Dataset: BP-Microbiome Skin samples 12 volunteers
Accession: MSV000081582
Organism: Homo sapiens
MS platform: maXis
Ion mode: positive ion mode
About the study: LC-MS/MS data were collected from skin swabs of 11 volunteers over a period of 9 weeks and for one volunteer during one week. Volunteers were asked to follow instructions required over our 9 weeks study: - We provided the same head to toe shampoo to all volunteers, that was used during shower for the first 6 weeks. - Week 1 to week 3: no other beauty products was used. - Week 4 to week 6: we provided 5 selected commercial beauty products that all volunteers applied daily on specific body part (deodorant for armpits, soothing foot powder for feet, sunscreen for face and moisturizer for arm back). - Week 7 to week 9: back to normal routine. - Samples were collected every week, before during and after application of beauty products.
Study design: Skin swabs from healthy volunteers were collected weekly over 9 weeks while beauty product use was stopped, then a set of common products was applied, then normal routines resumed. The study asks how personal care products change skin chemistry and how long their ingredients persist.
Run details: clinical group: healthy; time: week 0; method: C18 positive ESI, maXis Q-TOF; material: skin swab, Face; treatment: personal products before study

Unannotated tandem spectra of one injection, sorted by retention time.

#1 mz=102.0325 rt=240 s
(79.014,236)
(82.917,137)
(84.957,212)
(88.023,999)
(88.046,245)
(88.065,80)
(90.123,94)
(90.969,151)
(97.029,273)

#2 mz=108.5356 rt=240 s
(78.000,604)
(87.002,999)
(95.011,565)
(98.015,465)
(99.863,93)

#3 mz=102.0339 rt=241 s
(79.016,746)
(88.023,999)
(97.030,957)

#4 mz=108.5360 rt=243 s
(87.001,999)
(90.953,721)
(96.010,319)

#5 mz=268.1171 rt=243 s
(86.012,737)
(95.087,860)
(99.047,799)
(151.034,461)
(162.798,92)
(186.123,676)
(202.906,783)
(212.089,645)
(215.052,384)
(223.123,307)
(232.853,92)
(243.886,691)
(245.968,999)
(251.161,614)

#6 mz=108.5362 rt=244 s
(79.012,738)
(87.004,773)
(90.946,500)
(95.009,535)
(96.011,999)
(102.043,725)
(102.864,785)

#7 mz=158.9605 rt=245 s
(88.931,999)
(99.055,757)
(113.967,348)
(114.052,726)
(117.088,681)
(130.966,802)
(131.974,620)
(141.958,818)

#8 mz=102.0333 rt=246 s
(79.018,687)
(84.959,265)
(88.021,697)
(97.026,999)
(99.864,187)

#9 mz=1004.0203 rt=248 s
(163.072,338)
(226.117,405)
(266.102,338)
(275.163,466)
(279.241,331)
(313.166,364)
(329.096,412)
(333.122,324)
(369.272,324)
(403.885,358)
(623.210,385)
(637.208,439)
(706.435,338)
(850.215,317)
(855.481,310)
(909.665,317)
(943.988,999)
(945.053,317)

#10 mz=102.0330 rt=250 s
(79.017,999)
(84.959,246)
(86.061,363)
(88.022,698)
(89.026,100)
(97.025,340)

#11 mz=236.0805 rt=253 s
(103.073,372)
(155.073,403)
(169.015,372)
(178.081,333)
(201.061,457)
(205.084,341)
(219.126,449)
(219.150,480)
(223.087,426)
(236.083,999)

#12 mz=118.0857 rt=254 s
(81.944,93)
(113.965,73)
(114.981,153)
(118.088,999)

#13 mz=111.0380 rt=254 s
(79.017,496)
(87.006,527)
(88.024,929)
(96.010,465)
(97.027,999)
(99.011,929)
(100.036,511)
(100.070,101)
(109.038,565)

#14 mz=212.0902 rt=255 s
(83.025,343)
(95.083,51)
(97.993,190)
(123.081,195)
(127.074,82)
(130.085,999)
(149.057,246)
(159.121,261)
(161.063,287)
(168.945,256)
(183.084,389)
(193.155,266)
(212.090,271)

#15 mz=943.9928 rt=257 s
(167.069,182)
(291.107,144)
(346.141,206)
(382.806,185)
(394.077,129)
(431.145,138)
(474.176,174)
(496.961,132)
(647.187,120)
(732.083,200)
(818.117,168)
(854.916,126)
(866.136,176)
(868.941,185)
(892.164,150)
(909.988,188)
(941.353,123)
(943.987,999)

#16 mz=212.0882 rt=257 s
(81.077,443)
(130.085,803)
(131.091,594)
(133.100,253)
(147.112,303)
(149.942,285)
(152.065,183)
(158.015,297)
(169.947,228)
(169.983,266)
(190.967,82)
(194.935,430)
(195.129,386)
(195.966,253)
(199.048,310)
(199.994,291)
(209.022,348)
(212.088,999)

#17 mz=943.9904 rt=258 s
(130.087,132)
(149.062,219)
(173.076,132)
(207.070,222)
(257.121,147)
(385.123,170)
(396.488,179)
(403.829,150)
(435.174,141)
(509.178,161)
(544.326,141)
(570.651,132)
(611.223,144)
(684.979,132)
(739.070,132)
(743.855,155)
(790.844,132)
(943.991,999)

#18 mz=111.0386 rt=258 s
(79.016,916)
(87.004,791)
(88.022,860)
(99.007,999)
(99.969,208)
(100.022,902)
(102.030,791)
(105.010,638)
(106.033,930)

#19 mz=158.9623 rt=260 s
(89.054,587)
(90.975,970)
(97.037,720)
(129.953,999)
(140.957,632)
(141.959,764)

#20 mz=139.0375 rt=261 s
(84.957,244)
(95.050,369)
(98.066,195)
(102.968,239)
(113.999,65)
(116.981,206)
(120.981,163)
(125.958,320)
(139.038,999)

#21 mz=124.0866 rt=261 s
(82.016,304)
(95.044,248)
(100.031,999)
(105.004,309)
(106.985,320)
(124.085,817)

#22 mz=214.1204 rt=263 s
(107.085,999)
(114.069,854)
(123.076,629)
(132.090,97)
(172.977,596)
(174.953,709)
(194.955,790)
(196.103,725)

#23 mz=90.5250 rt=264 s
(79.018,999)
(81.016,414)
(88.885,190)

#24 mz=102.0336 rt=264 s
(79.014,239)
(87.956,101)
(88.022,999)
(88.104,81)
(91.023,178)
(97.027,797)

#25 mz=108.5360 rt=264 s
(77.994,301)
(87.004,999)
(90.902,356)
(97.027,287)
(97.863,917)
(97.993,725)

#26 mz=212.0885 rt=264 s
(83.083,230)
(97.989,419)
(107.040,331)
(116.005,317)
(130.085,999)
(136.126,290)
(136.964,344)
(137.094,317)
(144.063,452)
(146.082,270)
(153.179,338)
(153.980,270)
(163.093,351)
(173.154,317)
(178.019,230)
(194.090,317)
(196.000,364)
(212.090,344)

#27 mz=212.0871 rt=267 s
(95.087,324)
(97.061,368)
(130.084,999)
(132.088,350)
(135.966,447)
(138.130,491)
(151.100,543)
(153.943,420)
(157.029,955)
(175.035,298)
(189.077,350)
(190.962,350)
(193.058,491)
(194.894,385)
(195.121,552)
(195.911,394)
(200.127,456)
(206.978,307)

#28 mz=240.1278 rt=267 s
(85.103,800)
(93.945,86)
(101.061,800)
(123.876,385)
(133.084,600)
(135.079,842)
(151.052,628)
(175.114,428)
(180.113,956)
(181.080,600)
(182.045,642)
(197.092,471)
(211.060,514)
(220.025,828)
(220.095,828)
(223.132,899)
(225.036,856)
(229.077,999)

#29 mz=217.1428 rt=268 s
(97.104,463)
(125.096,431)
(126.098,504)
(135.082,999)
(143.118,455)
(153.096,325)
(155.068,357)
(158.077,439)
(158.160,390)
(163.085,593)
(171.141,479)
(178.920,49)
(191.077,617)
(201.115,366)
(215.090,325)

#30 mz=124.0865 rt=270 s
(78.995,848)
(100.030,620)
(124.087,999)

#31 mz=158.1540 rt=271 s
(100.074,133)
(113.960,191)
(117.933,170)
(121.998,157)
(133.973,160)
(139.972,102)
(147.011,204)
(156.057,170)
(158.152,999)

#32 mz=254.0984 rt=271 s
(94.070,387)
(113.134,380)
(133.081,339)
(133.102,345)
(140.064,321)
(158.107,416)
(170.144,375)
(172.095,904)
(177.166,505)
(179.045,375)
(193.913,333)
(194.994,339)
(211.967,345)
(218.911,387)
(218.985,339)
(237.858,351)
(250.006,357)
(254.101,999)

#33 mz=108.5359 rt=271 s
(81.075,724)
(87.005,840)
(97.029,767)
(98.015,999)
(99.011,811)

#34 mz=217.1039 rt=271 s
(97.098,360)
(125.098,324)
(135.926,304)
(158.080,309)
(162.109,185)
(167.980,175)
(172.099,237)
(175.080,299)
(176.928,175)
(181.037,170)
(181.179,31)
(194.941,149)
(210.090,108)
(217.103,999)

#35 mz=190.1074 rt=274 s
(87.041,409)
(115.094,340)
(116.942,431)
(130.086,999)
(133.010,348)
(144.945,295)
(149.959,401)
(153.973,522)
(158.025,272)
(163.072,212)
(167.951,416)
(167.965,265)
(168.963,106)
(173.982,643)
(177.116,371)

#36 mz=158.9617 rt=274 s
(98.015,777)
(113.969,999)
(115.047,238)
(158.961,539)

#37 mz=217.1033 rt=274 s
(136.960,845)
(153.111,461)
(157.201,369)
(158.080,784)
(160.048,261)
(173.026,999)
(176.963,492)
(176.981,538)
(200.059,922)

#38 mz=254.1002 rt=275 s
(99.110,177)
(136.955,330)
(158.020,212)
(172.096,999)
(175.038,197)
(185.153,177)
(186.114,192)
(193.163,182)
(196.961,261)
(209.115,236)
(210.944,172)
(211.100,300)
(231.019,212)
(236.098,256)
(236.138,251)
(237.242,217)
(239.160,271)
(254.099,468)

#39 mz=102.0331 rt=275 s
(79.017,834)
(84.960,781)
(88.022,999)
(94.984,150)
(98.086,90)

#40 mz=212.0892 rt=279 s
(84.958,363)
(97.989,507)
(105.036,394)
(121.093,348)
(130.086,999)
(131.089,288)
(136.116,492)
(149.052,280)
(152.025,288)
(155.080,257)
(176.033,295)
(179.077,227)
(183.146,159)
(187.996,189)
(194.156,431)
(195.119,303)

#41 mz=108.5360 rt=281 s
(88.511,362)
(93.129,251)
(95.512,333)
(96.010,236)
(97.526,241)
(98.510,999)

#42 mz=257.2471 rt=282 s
(98.096,575)
(103.069,772)
(127.018,469)
(148.025,802)
(149.130,772)
(155.080,651)
(172.985,787)
(173.152,999)
(178.160,469)
(183.090,772)
(216.047,333)
(220.881,666)
(227.066,485)
(233.910,969)
(239.149,727)

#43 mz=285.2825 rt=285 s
(95.946,57)
(103.121,48)
(113.056,41)
(117.976,38)
(121.104,48)
(148.960,63)
(158.187,46)
(173.000,53)
(183.172,36)
(227.986,38)
(239.923,46)
(240.231,999)
(240.280,43)
(241.233,178)
(242.245,44)
(262.080,37)
(266.154,42)
(280.158,51)

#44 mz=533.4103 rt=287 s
(89.060,317)
(153.094,360)
(163.113,378)
(240.232,999)
(241.235,329)
(290.172,426)
(298.153,335)
(308.924,390)
(314.166,414)
(354.255,347)
(365.261,353)
(373.298,360)
(442.316,353)
(475.194,475)
(480.539,445)
(485.318,323)
(519.004,353)
(533.418,603)

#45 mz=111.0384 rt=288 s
(79.018,762)
(87.003,887)
(88.026,999)
(96.006,849)
(97.028,899)
(97.942,512)
(99.011,749)
(100.011,487)
(106.012,999)

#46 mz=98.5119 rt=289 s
(87.002,999)
(88.020,883)
(96.020,478)

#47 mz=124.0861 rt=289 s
(81.068,308)
(106.944,162)
(122.033,362)
(124.084,999)

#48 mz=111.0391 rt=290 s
(87.016,496)
(90.525,999)
(98.513,381)
(98.574,127)
(99.514,388)
(99.535,535)
(100.514,369)
(102.035,407)

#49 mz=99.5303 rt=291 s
(80.994,547)
(88.023,999)
(96.004,573)
(96.018,478)
(97.029,278)

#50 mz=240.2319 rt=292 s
(95.085,375)
(98.060,366)
(127.042,375)
(133.084,437)
(144.102,482)
(158.956,375)
(161.146,410)
(163.083,446)
(166.007,473)
(172.096,999)
(179.998,518)
(194.126,419)
(207.113,526)
(207.153,437)
(221.217,410)
(228.166,705)
(233.959,518)
(240.234,375)

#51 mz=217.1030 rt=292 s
(87.042,647)
(133.986,511)
(155.176,885)
(161.086,818)
(175.046,375)
(176.123,545)
(188.094,454)
(212.955,681)
(217.105,999)

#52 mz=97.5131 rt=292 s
(79.000,763)
(86.997,999)
(95.013,791)

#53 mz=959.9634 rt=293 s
(129.049,385)
(167.067,333)
(175.038,392)
(245.148,407)
(255.057,355)
(263.223,363)
(317.055,400)
(333.035,503)
(430.089,333)
(535.109,392)
(654.104,392)
(800.961,318)
(810.634,392)
(820.546,363)
(871.052,407)
(879.703,311)
(891.660,326)
(959.963,999)

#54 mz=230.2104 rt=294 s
(76.073,465)
(81.949,138)
(84.083,228)
(87.043,60)
(137.148,224)
(143.085,177)
(154.971,224)
(172.104,306)
(187.084,177)
(200.129,297)
(206.798,116)
(209.192,125)
(212.206,198)
(213.199,293)
(213.890,245)
(230.211,999)

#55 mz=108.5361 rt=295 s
(87.003,788)
(90.948,999)
(98.012,844)

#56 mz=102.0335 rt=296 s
(79.018,999)
(84.960,303)
(88.022,689)
(97.027,411)
(99.901,82)

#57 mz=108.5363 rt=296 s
(77.998,999)
(81.031,237)
(87.003,337)
(88.022,787)
(89.006,687)
(96.008,637)
(96.123,262)
(98.015,837)
(99.011,799)

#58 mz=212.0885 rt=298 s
(83.914,122)
(111.998,408)
(130.083,999)
(149.937,382)
(153.052,330)
(158.010,374)
(169.986,521)
(176.910,521)
(195.027,391)
(195.174,356)
(212.089,817)

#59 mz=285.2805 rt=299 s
(97.063,244)
(117.104,348)
(123.114,288)
(125.103,323)
(149.094,239)
(203.130,219)
(208.018,259)
(216.205,298)
(218.136,338)
(228.097,328)
(239.981,239)
(240.232,418)
(241.239,537)
(243.942,224)
(259.124,229)
(262.933,328)
(282.062,308)
(285.279,999)

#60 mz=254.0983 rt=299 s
(87.042,330)
(97.989,380)
(124.080,330)
(135.966,256)
(142.118,363)
(157.865,91)
(158.197,149)
(170.954,339)
(172.093,487)
(173.097,297)
(190.981,405)
(194.997,421)
(195.099,363)
(199.146,413)
(235.067,545)
(239.153,454)
(254.100,999)

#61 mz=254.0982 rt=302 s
(97.100,331)
(116.082,294)
(120.002,237)
(131.073,246)
(145.123,175)
(172.096,999)
(177.130,275)
(186.112,256)
(191.022,294)
(194.079,223)
(195.091,246)
(216.942,166)
(217.071,303)
(234.954,147)
(236.236,166)
(237.224,175)
(238.849,104)
(254.101,189)

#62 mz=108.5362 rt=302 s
(87.003,760)
(90.948,608)
(97.027,652)
(98.017,999)
(106.033,825)

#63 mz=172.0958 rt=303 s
(101.067,390)
(102.970,372)
(110.963,554)
(112.955,509)
(114.090,336)
(118.907,699)
(130.969,209)
(131.928,381)
(148.970,518)
(153.129,490)
(153.978,463)
(155.102,472)
(160.033,472)
(167.944,318)
(172.097,999)

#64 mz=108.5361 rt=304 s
(87.005,999)
(88.025,855)
(96.910,590)

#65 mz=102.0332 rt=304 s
(79.017,762)
(82.021,389)
(84.962,526)
(88.024,999)
(97.028,610)

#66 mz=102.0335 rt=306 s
(79.019,463)
(84.957,216)
(87.949,190)
(88.024,278)
(97.028,999)

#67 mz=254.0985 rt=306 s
(83.018,293)
(133.060,250)
(135.119,307)
(135.973,336)
(170.061,207)
(171.120,202)
(172.095,207)
(185.148,235)
(194.997,255)
(201.919,197)
(207.170,279)
(213.920,207)
(221.153,211)
(227.126,187)
(228.124,216)
(237.016,187)
(251.051,207)
(254.097,999)

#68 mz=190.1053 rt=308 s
(87.045,464)
(128.143,307)
(130.087,431)
(131.928,281)
(149.952,418)
(163.037,359)
(167.948,464)
(172.102,222)
(185.957,333)
(190.103,999)

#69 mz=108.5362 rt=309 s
(87.004,344)
(89.505,143)
(97.514,248)
(98.511,999)
(98.804,84)

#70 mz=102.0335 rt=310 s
(79.018,999)
(88.022,468)
(91.026,406)
(97.031,418)
(98.031,450)

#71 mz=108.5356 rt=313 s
(88.022,493)
(89.509,295)
(98.512,999)
(98.537,83)
(98.569,77)
(99.104,115)
(99.997,262)
(105.520,436)

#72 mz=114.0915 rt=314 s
(96.076,63)
(114.092,999)

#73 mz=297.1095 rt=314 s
(139.111,496)
(142.854,510)
(142.937,758)
(160.073,516)
(212.961,288)
(219.144,309)
(220.095,288)
(239.243,389)
(246.226,362)
(250.251,329)
(251.054,449)
(251.110,288)
(258.248,335)
(276.273,375)
(278.222,342)
(279.101,302)
(280.264,999)
(281.259,543)

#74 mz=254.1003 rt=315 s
(93.066,319)
(99.078,336)
(100.084,551)
(121.100,482)
(144.996,594)
(164.041,370)
(172.099,870)
(173.105,500)
(176.039,413)
(193.158,319)
(194.080,637)
(197.081,431)
(200.875,52)
(213.037,413)
(239.142,370)
(254.103,999)
